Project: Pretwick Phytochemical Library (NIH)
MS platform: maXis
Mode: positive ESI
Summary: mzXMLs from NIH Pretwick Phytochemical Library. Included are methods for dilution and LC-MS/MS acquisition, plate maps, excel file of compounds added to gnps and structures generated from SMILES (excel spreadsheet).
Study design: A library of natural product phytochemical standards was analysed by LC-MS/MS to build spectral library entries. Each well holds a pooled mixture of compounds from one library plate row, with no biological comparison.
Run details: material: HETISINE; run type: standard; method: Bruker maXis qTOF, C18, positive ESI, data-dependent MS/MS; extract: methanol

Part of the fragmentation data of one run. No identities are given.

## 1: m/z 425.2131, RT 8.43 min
<pre>
184.881(999)
257.194(908)
341.257(908)
423.339(908)
263.226(885)
342.387(840)
193.014(772)
376.157(749)
423.470(726)
319.896(681)
385.185(568)
423.310(568)
359.141(545)
330.407(500)
422.332(431)
312.246(227)
403.841(113)
</pre>

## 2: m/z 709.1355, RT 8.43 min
<pre>
705.466(999)
363.883(829)
707.526(804)
108.869(719)
707.439(694)
121.098(621)
705.817(585)
282.964(573)
306.153(573)
457.865(548)
378.817(524)
639.285(524)
158.972(512)
304.963(500)
352.328(487)
400.789(487)
707.187(487)
444.963(475)
</pre>

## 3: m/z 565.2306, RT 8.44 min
<pre>
563.379(999)
158.963(188)
296.908(147)
184.883(122)
343.124(120)
214.953(117)
346.758(110)
535.743(110)
553.926(105)
126.909(103)
243.108(103)
286.180(100)
466.267(100)
562.362(100)
169.964(98)
173.081(98)
294.895(95)
431.494(93)
</pre>

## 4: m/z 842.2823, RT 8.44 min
<pre>
346.169(999)
673.460(944)
254.149(809)
279.081(799)
670.404(736)
226.954(709)
730.493(709)
782.553(681)
839.576(681)
282.147(663)
328.151(663)
291.158(645)
300.158(645)
785.577(618)
840.511(572)
305.174(554)
674.469(536)
245.162(518)
</pre>

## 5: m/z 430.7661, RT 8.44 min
<pre>
311.300(999)
158.968(642)
390.166(550)
184.981(520)
213.014(479)
400.944(438)
428.333(367)
137.012(347)
226.952(326)
312.292(316)
301.961(265)
428.279(255)
429.219(245)
282.288(163)
389.168(143)
354.101(51)
</pre>

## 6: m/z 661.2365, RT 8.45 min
<pre>
225.076(999)
601.445(610)
549.339(427)
207.064(400)
489.320(369)
161.060(310)
179.068(287)
377.193(192)
189.056(181)
602.453(173)
133.065(164)
659.504(164)
490.320(155)
550.339(150)
226.081(146)
243.083(126)
197.080(110)
180.082(109)
</pre>

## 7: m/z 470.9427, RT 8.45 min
<pre>
172.114(999)
469.382(712)
116.054(671)
173.116(265)
184.886(209)
288.045(183)
129.983(164)
157.058(157)
284.006(157)
395.155(157)
469.308(157)
466.916(153)
443.508(145)
117.058(142)
204.089(134)
242.925(130)
268.024(130)
172.192(123)
</pre>

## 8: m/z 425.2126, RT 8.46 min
<pre>
158.962(999)
172.998(975)
241.022(975)
128.086(904)
129.983(808)
179.140(738)
343.121(713)
371.159(713)
385.173(333)
105.055(119)
</pre>

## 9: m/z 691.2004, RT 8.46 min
<pre>
251.090(999)
689.503(813)
205.085(796)
269.106(528)
187.079(484)
631.420(415)
226.956(398)
307.152(389)
632.425(381)
233.080(355)
520.290(350)
632.409(337)
325.165(307)
688.477(298)
244.131(277)
577.364(277)
143.095(268)
207.098(260)
</pre>

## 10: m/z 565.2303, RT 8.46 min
<pre>
563.382(999)
562.378(241)
281.299(202)
226.954(189)
451.307(178)
532.854(144)
227.198(134)
282.315(134)
244.890(126)
401.889(126)
550.783(126)
312.218(123)
307.310(121)
315.882(118)
282.278(115)
389.238(115)
311.280(110)
369.206(107)
</pre>

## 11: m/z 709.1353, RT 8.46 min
<pre>
707.486(999)
371.158(902)
370.849(630)
158.960(586)
287.144(576)
315.059(543)
216.919(532)
244.162(532)
516.326(532)
645.576(510)
693.394(510)
310.287(500)
624.402(500)
197.969(489)
706.526(489)
369.868(478)
615.867(478)
142.986(467)
</pre>

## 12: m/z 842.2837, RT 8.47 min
<pre>
346.166(999)
279.083(903)
318.177(739)
300.157(672)
498.286(598)
207.099(559)
235.095(502)
143.089(497)
329.157(497)
273.152(435)
272.164(423)
328.153(412)
205.097(407)
673.454(407)
785.577(401)
226.950(395)
450.207(367)
782.554(361)
</pre>

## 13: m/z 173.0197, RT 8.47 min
<pre>
159.094(999)
156.082(908)
157.086(696)
145.077(646)
160.101(605)
146.099(504)
116.046(494)
128.061(484)
115.047(454)
131.063(383)
144.074(353)
153.850(333)
158.092(182)
171.097(131)
</pre>

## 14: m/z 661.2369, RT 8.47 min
<pre>
225.074(999)
601.439(453)
207.065(414)
179.070(404)
489.316(350)
161.059(307)
377.192(287)
549.337(231)
602.448(227)
490.323(216)
658.506(208)
189.052(202)
226.076(144)
551.345(107)
133.066(98)
659.507(97)
603.446(90)
243.089(81)
</pre>

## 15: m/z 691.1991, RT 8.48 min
<pre>
269.102(999)
251.092(679)
689.495(650)
205.086(592)
187.076(541)
347.150(477)
233.081(384)
159.082(365)
519.289(349)
688.459(320)
189.095(298)
577.361(298)
516.341(266)
223.097(259)
621.411(259)
357.220(256)
226.949(247)
252.093(231)
</pre>

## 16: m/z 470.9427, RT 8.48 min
<pre>
172.116(999)
469.385(342)
116.053(296)
128.143(185)
173.117(174)
114.040(130)
286.034(128)
118.047(112)
210.076(108)
196.106(106)
164.007(101)
182.975(101)
188.085(99)
227.197(97)
132.988(95)
323.125(90)
255.992(88)
256.058(88)
</pre>

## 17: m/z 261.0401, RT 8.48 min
<pre>
247.126(999)
231.129(577)
232.107(533)
219.087(433)
153.073(422)
171.079(333)
230.106(278)
</pre>

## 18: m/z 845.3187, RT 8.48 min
<pre>
843.576(999)
842.571(993)
673.462(495)
670.434(407)
842.648(407)
318.166(401)
783.562(336)
161.094(333)
123.940(296)
498.291(296)
282.155(283)
785.598(279)
319.180(276)
622.354(246)
610.405(242)
300.160(239)
561.340(239)
299.093(236)
</pre>

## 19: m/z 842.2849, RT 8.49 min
<pre>
300.162(999)
318.169(645)
498.284(627)
785.587(589)
226.948(528)
670.427(528)
189.090(514)
227.152(495)
273.143(495)
297.099(495)
282.155(452)
783.583(452)
671.454(448)
610.406(405)
346.163(401)
305.179(396)
291.147(382)
733.492(372)
</pre>

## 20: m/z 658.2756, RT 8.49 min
<pre>
225.076(999)
601.442(591)
549.337(423)
207.064(422)
161.058(367)
656.487(287)
489.317(266)
602.448(266)
377.191(253)
437.212(180)
490.320(174)
550.347(171)
189.054(166)
133.064(165)
544.356(154)
546.365(131)
226.080(128)
545.373(94)
</pre>

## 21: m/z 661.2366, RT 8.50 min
<pre>
225.076(999)
489.314(569)
601.438(465)
207.065(444)
179.070(340)
377.192(332)
161.060(328)
602.447(324)
549.338(291)
189.055(215)
490.315(203)
133.065(202)
658.498(153)
243.085(152)
550.338(152)
659.488(141)
226.079(136)
378.192(125)
</pre>

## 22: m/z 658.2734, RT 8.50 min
<pre>
225.076(999)
601.439(596)
489.315(449)
207.066(364)
161.059(306)
549.335(293)
377.193(241)
602.443(238)
179.069(229)
189.053(218)
546.376(204)
226.079(174)
243.084(158)
545.364(146)
656.486(143)
133.065(139)
544.358(139)
416.246(113)
</pre>

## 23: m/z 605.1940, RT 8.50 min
<pre>
493.279(999)
179.071(572)
603.418(471)
225.078(383)
321.129(364)
107.965(339)
170.800(327)
266.140(321)
494.279(314)
517.351(314)
197.089(308)
381.268(302)
139.079(295)
265.963(289)
377.179(276)
517.402(270)
537.391(270)
217.094(264)
</pre>

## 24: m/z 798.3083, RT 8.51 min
<pre>
796.543(999)
795.541(943)
686.474(888)
604.372(763)
163.129(749)
462.203(749)
796.172(721)
158.962(707)
334.089(707)
441.313(694)
386.224(680)
388.864(680)
390.161(652)
489.304(638)
611.926(638)
392.874(624)
178.998(610)
252.877(610)
</pre>

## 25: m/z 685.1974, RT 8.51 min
<pre>
683.422(999)
628.467(843)
683.490(606)
629.448(565)
681.281(540)
129.989(442)
400.254(442)
232.130(434)
174.017(409)
682.596(409)
107.965(401)
283.259(401)
265.176(393)
348.999(393)
197.054(385)
314.242(377)
404.211(377)
147.126(369)
</pre>

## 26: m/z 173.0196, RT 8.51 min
<pre>
159.096(999)
128.048(407)
158.096(407)
157.086(353)
160.096(330)
145.079(292)
159.120(123)
</pre>

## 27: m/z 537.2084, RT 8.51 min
<pre>
282.277(999)
224.911(695)
261.124(666)
268.864(651)
299.058(651)
505.317(651)
265.945(637)
534.320(623)
276.777(579)
473.289(579)
373.169(565)
213.005(506)
345.132(506)
446.656(506)
284.267(492)
267.040(420)
198.998(405)
209.897(405)
</pre>

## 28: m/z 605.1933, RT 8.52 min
<pre>
493.275(999)
545.378(901)
494.280(774)
225.078(719)
207.060(541)
179.070(426)
151.072(383)
197.082(348)
158.967(344)
490.326(328)
226.074(312)
602.449(304)
133.069(296)
161.059(292)
603.421(269)
132.065(261)
311.051(249)
594.170(249)
</pre>

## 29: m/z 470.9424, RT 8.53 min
<pre>
116.054(999)
172.115(978)
469.391(635)
129.987(317)
129.145(297)
271.023(297)
300.992(291)
172.092(255)
184.891(245)
353.109(245)
162.877(229)
132.988(224)
469.360(219)
173.118(208)
204.087(208)
326.331(208)
142.853(193)
232.198(193)
</pre>

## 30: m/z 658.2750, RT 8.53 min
<pre>
225.075(999)
207.065(603)
601.441(417)
549.331(212)
656.486(199)
377.196(182)
163.073(171)
602.448(169)
489.316(158)
544.356(145)
189.058(142)
322.123(140)
179.072(120)
161.062(113)
320.108(113)
434.251(106)
265.061(100)
490.318(99)
</pre>

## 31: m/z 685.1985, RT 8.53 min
<pre>
628.459(999)
226.956(806)
683.421(785)
189.131(704)
308.153(693)
362.200(663)
682.456(663)
175.111(622)
652.419(612)
244.135(581)
683.534(561)
590.754(551)
668.572(551)
263.142(540)
683.480(540)
216.142(530)
232.122(530)
433.264(530)
</pre>

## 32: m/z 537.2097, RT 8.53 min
<pre>
215.052(999)
363.782(947)
129.987(912)
334.151(876)
141.055(859)
388.237(859)
116.050(806)
226.949(789)
250.877(789)
162.076(771)
337.846(771)
287.147(754)
107.967(736)
103.948(701)
197.975(684)
265.976(684)
278.319(684)
534.347(684)
</pre>

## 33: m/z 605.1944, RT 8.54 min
<pre>
225.075(999)
161.060(668)
545.379(590)
433.255(355)
546.379(355)
207.068(326)
179.067(303)
493.279(258)
133.065(234)
602.438(165)
321.136(154)
601.454(144)
189.054(139)
163.073(125)
603.412(123)
151.076(120)
197.081(118)
490.315(118)
</pre>

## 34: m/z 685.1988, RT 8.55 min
<pre>
516.324(999)
514.319(959)
626.437(907)
233.082(867)
100.114(815)
343.364(762)
683.445(762)
681.469(736)
470.332(683)
682.415(683)
637.655(670)
647.777(670)
549.265(657)
590.446(657)
445.954(644)
226.965(631)
573.902(631)
519.353(618)
</pre>

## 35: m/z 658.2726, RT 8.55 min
<pre>
225.076(999)
226.083(355)
546.377(280)
601.444(275)
549.341(264)
179.070(258)
207.064(232)
377.192(232)
547.377(219)
161.056(208)
656.467(193)
434.255(167)
490.320(137)
435.257(130)
101.095(128)
316.261(128)
360.236(128)
377.234(128)
</pre>

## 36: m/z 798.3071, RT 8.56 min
<pre>
136.110(999)
574.330(976)
686.453(840)
229.010(738)
796.560(681)
287.147(636)
687.456(625)
323.107(613)
217.100(602)
226.955(602)
444.212(590)
629.399(590)
661.457(590)
703.027(590)
520.499(579)
796.513(579)
476.799(556)
466.322(545)
</pre>

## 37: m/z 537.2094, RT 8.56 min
<pre>
535.363(999)
252.874(817)
119.085(799)
282.291(799)
158.962(762)
137.108(726)
151.028(726)
197.981(708)
263.165(708)
534.355(708)
233.091(690)
326.806(690)
317.118(672)
281.295(653)
282.843(653)
330.132(653)
226.945(581)
210.119(563)
</pre>

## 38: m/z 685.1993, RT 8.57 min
<pre>
519.366(999)
243.944(808)
628.440(752)
135.004(741)
516.331(707)
626.746(651)
344.183(629)
681.464(629)
290.135(617)
116.018(606)
181.119(595)
148.117(584)
174.125(584)
522.844(584)
107.970(561)
129.985(550)
216.139(539)
239.048(539)
</pre>

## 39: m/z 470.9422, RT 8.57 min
<pre>
172.114(999)
116.053(677)
469.385(358)
173.118(322)
129.990(272)
184.883(247)
139.035(200)
174.111(190)
223.133(183)
101.885(172)
415.196(161)
126.134(158)
267.112(154)
268.033(154)
316.222(150)
317.192(150)
108.079(147)
132.988(147)
</pre>

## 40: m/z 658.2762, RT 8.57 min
<pre>
225.075(999)
207.063(572)
546.371(539)
489.316(311)
547.375(308)
377.196(271)
544.364(246)
226.079(240)
656.480(227)
322.122(218)
179.070(215)
434.236(209)
549.334(202)
173.820(193)
192.834(190)
243.959(184)
371.170(174)
252.725(171)
</pre>

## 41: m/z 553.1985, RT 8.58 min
<pre>
550.631(999)
551.631(482)
551.355(426)
527.958(335)
299.356(314)
551.381(279)
493.293(269)
253.168(249)
547.294(249)
313.192(238)
519.341(233)
145.960(228)
505.233(223)
107.976(208)
551.370(208)
369.190(203)
129.992(193)
175.957(193)
</pre>

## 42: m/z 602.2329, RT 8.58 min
<pre>
225.074(999)
207.067(513)
545.375(402)
189.058(368)
133.067(273)
433.247(273)
490.313(242)
493.274(239)
243.934(213)
179.072(192)
489.330(176)
546.386(174)
178.964(166)
381.152(166)
198.987(163)
565.319(163)
589.268(158)
600.430(147)
</pre>

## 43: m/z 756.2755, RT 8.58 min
<pre>
711.375(999)
712.379(993)
713.382(418)
695.347(324)
317.184(209)
321.149(209)
696.520(199)
584.388(189)
256.132(172)
360.137(164)
656.327(164)
697.351(157)
696.349(154)
247.147(152)
190.931(147)
219.099(144)
226.953(144)
454.262(144)
</pre>

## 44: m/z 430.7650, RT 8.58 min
<pre>
311.289(999)
158.962(565)
107.970(500)
244.130(489)
313.298(489)
171.136(478)
312.284(456)
342.317(445)
129.985(434)
150.086(423)
158.809(423)
373.178(369)
313.132(358)
409.904(282)
172.085(271)
297.169(206)
230.132(54)
</pre>

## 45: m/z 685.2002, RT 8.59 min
<pre>
519.366(999)
226.950(831)
495.271(792)
312.299(663)
469.362(624)
249.751(603)
683.450(584)
669.320(544)
448.484(534)
439.464(524)
497.306(524)
552.264(524)
556.627(524)
682.884(524)
191.149(514)
319.302(514)
371.056(514)
669.274(514)
</pre>

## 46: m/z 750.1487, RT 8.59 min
<pre>
709.380(999)
710.382(433)
711.380(399)
712.380(175)
693.353(115)
695.346(87)
694.349(81)
653.316(72)
713.385(64)
387.209(62)
696.352(56)
631.418(52)
685.427(42)
748.535(40)
</pre>

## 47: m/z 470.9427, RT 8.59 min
<pre>
172.115(999)
116.053(536)
118.049(281)
469.385(209)
237.972(182)
210.070(153)
173.120(138)
260.033(135)
286.015(135)
129.983(129)
163.096(126)
314.169(126)
185.148(123)
134.998(117)
119.881(111)
219.064(111)
357.153(111)
469.299(108)
</pre>

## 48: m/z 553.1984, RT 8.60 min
<pre>
550.633(999)
551.638(918)
551.360(673)
298.352(428)
550.246(333)
299.340(326)
462.758(326)
172.117(319)
175.030(306)
315.186(306)
318.087(299)
296.367(272)
321.122(272)
217.083(265)
360.172(258)
369.187(258)
265.949(252)
551.516(252)
</pre>

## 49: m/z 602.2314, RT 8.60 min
<pre>
225.077(999)
281.132(671)
179.071(616)
490.335(575)
207.065(555)
493.261(493)
600.425(404)
545.369(356)
135.085(342)
197.005(342)
293.165(342)
317.168(342)
599.411(328)
599.457(328)
181.088(315)
337.197(315)
579.146(315)
158.966(308)
</pre>

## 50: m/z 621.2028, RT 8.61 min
<pre>
619.436(999)
158.973(791)
311.309(736)
496.255(736)
556.745(708)
174.128(680)
277.212(680)
243.944(666)
108.083(652)
246.109(639)
269.247(624)
525.497(610)
326.127(597)
107.970(583)
130.988(527)
259.125(527)
358.060(500)
618.436(500)
</pre>

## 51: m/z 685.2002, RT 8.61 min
<pre>
683.464(999)
496.264(893)
440.201(690)
552.333(690)
683.423(654)
683.659(610)
626.453(583)
</pre>

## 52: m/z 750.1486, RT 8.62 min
<pre>
709.380(999)
711.378(624)
710.384(611)
693.344(215)
712.384(190)
685.434(114)
694.355(95)
695.341(77)
696.353(75)
713.361(55)
387.212(52)
442.297(50)
653.316(50)
637.278(47)
686.458(44)
713.392(41)
</pre>

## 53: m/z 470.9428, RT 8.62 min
<pre>
172.116(999)
469.385(521)
116.054(500)
155.973(197)
266.985(173)
330.190(163)
128.146(145)
233.806(145)
468.556(139)
286.063(136)
210.079(130)
103.885(123)
129.989(123)
390.838(120)
204.084(117)
174.122(114)
250.966(114)
134.979(111)
</pre>

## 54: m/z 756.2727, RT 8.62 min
<pre>
712.379(999)
320.148(702)
711.379(589)
472.262(560)
713.376(556)
685.436(519)
584.389(379)
697.521(361)
585.400(326)
302.133(277)
165.062(271)
644.419(262)
173.055(250)
230.149(219)
420.165(216)
696.500(210)
246.155(192)
686.442(184)
</pre>

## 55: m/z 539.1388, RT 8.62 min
<pre>
497.279(999)
498.282(254)
441.219(188)
499.284(158)
282.278(123)
124.048(110)
135.000(109)
371.194(101)
442.211(99)
493.974(90)
483.222(83)
187.093(81)
500.289(81)
537.392(81)
252.887(74)
535.757(72)
537.256(72)
475.327(68)
</pre>

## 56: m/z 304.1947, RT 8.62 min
<pre>
212.235(999)
275.149(407)
137.997(343)
273.161(308)
213.243(273)
172.111(267)
132.081(261)
198.227(250)
111.861(238)
276.169(215)
208.171(174)
246.125(168)
273.924(168)
209.125(157)
290.167(151)
</pre>

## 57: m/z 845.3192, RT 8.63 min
<pre>
185.111(999)
297.098(925)
785.582(881)
843.585(822)
207.104(756)
226.954(683)
842.561(675)
279.088(624)
501.321(617)
561.342(587)
346.165(580)
842.625(580)
732.465(536)
251.084(521)
254.151(492)
298.103(477)
318.169(477)
280.088(470)
</pre>

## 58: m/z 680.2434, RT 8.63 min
<pre>
439.208(999)
495.265(786)
496.271(639)
551.325(639)
440.212(418)
552.335(394)
607.396(387)
383.140(342)
608.384(221)
311.290(202)
609.394(197)
384.152(184)
327.080(181)
678.431(181)
452.244(163)
626.009(158)
663.456(155)
677.454(152)
</pre>

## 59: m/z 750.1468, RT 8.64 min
<pre>
709.380(999)
711.378(503)
710.381(432)
693.349(248)
685.432(164)
712.383(154)
695.346(97)
694.363(76)
387.207(71)
653.321(69)
694.350(69)
696.335(44)
335.063(44)
487.185(42)
</pre>

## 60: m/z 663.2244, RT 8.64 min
<pre>
495.262(999)
496.269(660)
551.326(603)
439.200(531)
552.328(431)
383.140(424)
607.383(314)
327.079(288)
440.207(227)
661.465(215)
328.079(166)
608.397(155)
553.335(139)
601.443(127)
384.142(116)
489.316(110)
225.074(106)
660.083(105)
</pre>

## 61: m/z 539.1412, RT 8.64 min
<pre>
497.279(999)
441.217(525)
498.289(411)
537.344(291)
442.213(231)
537.396(213)
383.289(168)
271.947(159)
343.157(156)
441.176(156)
124.916(150)
252.874(141)
150.928(138)
537.232(135)
167.031(126)
269.864(126)
345.972(126)
392.043(123)
</pre>

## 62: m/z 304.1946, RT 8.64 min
<pre>
212.235(999)
102.126(404)
285.147(335)
302.161(308)
219.090(246)
213.232(212)
212.001(164)
211.004(150)
302.196(130)
</pre>

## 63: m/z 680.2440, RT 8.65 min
<pre>
551.327(999)
439.201(972)
495.266(695)
607.388(375)
383.141(344)
496.269(325)
552.326(288)
440.202(232)
608.395(170)
663.456(159)
553.342(154)
363.160(130)
163.086(114)
678.465(114)
384.151(100)
677.477(97)
185.897(88)
207.141(88)
</pre>

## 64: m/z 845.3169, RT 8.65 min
<pre>
843.590(999)
842.579(793)
279.083(719)
842.643(673)
185.102(653)
843.655(553)
783.623(533)
673.473(466)
498.274(459)
297.095(446)
226.952(440)
733.520(426)
346.157(400)
187.095(386)
734.475(380)
627.469(366)
185.080(360)
186.132(360)
</pre>

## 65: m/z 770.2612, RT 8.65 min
<pre>
108.082(999)
109.077(291)
226.952(280)
158.963(233)
685.433(185)
371.161(181)
388.257(156)
686.445(133)
107.970(131)
573.307(123)
546.349(108)
298.168(106)
767.542(106)
253.001(100)
412.152(98)
279.090(96)
496.241(93)
184.882(91)
</pre>

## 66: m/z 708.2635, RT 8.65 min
<pre>
551.327(999)
495.267(910)
552.323(696)
496.262(637)
371.158(621)
439.204(533)
706.517(481)
158.972(474)
607.382(422)
135.014(400)
253.010(385)
281.169(355)
593.341(355)
129.981(348)
553.340(348)
621.386(348)
705.489(340)
594.399(333)
</pre>

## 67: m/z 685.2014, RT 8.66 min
<pre>
496.273(999)
</pre>

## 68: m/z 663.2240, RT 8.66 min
<pre>
495.263(999)
551.326(647)
439.202(602)
383.141(564)
496.271(314)
327.078(235)
440.206(211)
552.329(176)
608.396(176)
607.387(144)
497.269(139)
661.466(122)
251.043(100)
384.144(92)
553.330(89)
441.218(86)
207.060(68)
225.069(60)
</pre>

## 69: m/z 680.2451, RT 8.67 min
<pre>
439.200(999)
495.266(989)
551.327(736)
607.389(521)
608.393(331)
663.452(325)
440.207(294)
384.141(281)
552.328(250)
383.142(244)
553.326(244)
327.076(213)
441.200(201)
497.278(184)
496.272(161)
664.460(151)
191.069(124)
334.053(116)
</pre>

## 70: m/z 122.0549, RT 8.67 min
<pre>
107.070(999)
106.063(806)
120.081(358)
100.999(301)
106.081(216)
</pre>

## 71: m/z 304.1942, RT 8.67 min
<pre>
212.238(999)
213.238(385)
238.270(326)
263.016(303)
276.175(303)
249.119(296)
288.126(274)
291.191(266)
126.971(259)
275.160(259)
147.099(215)
221.130(215)
221.936(141)
241.095(104)
</pre>

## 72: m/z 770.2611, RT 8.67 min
<pre>
108.082(999)
109.077(251)
685.428(221)
686.430(159)
226.952(136)
435.251(105)
279.113(103)
700.496(100)
110.064(94)
493.668(94)
180.996(92)
309.109(92)
444.317(92)
180.001(90)
227.957(90)
767.636(90)
129.987(87)
294.936(87)
</pre>

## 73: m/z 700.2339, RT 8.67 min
<pre>
226.953(999)
274.148(893)
246.148(808)
320.148(772)
479.257(737)
313.302(666)
528.327(567)
173.060(524)
685.428(517)
591.374(503)
588.355(454)
540.359(411)
645.408(368)
211.113(361)
256.128(354)
317.164(354)
494.921(354)
641.458(354)
</pre>

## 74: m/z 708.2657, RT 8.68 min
<pre>
551.331(999)
495.266(669)
706.526(569)
607.389(460)
552.331(425)
705.546(425)
496.276(395)
439.200(380)
329.182(320)
233.079(285)
440.211(275)
266.982(270)
687.492(265)
107.998(260)
371.163(255)
704.416(245)
298.292(240)
383.147(235)
</pre>
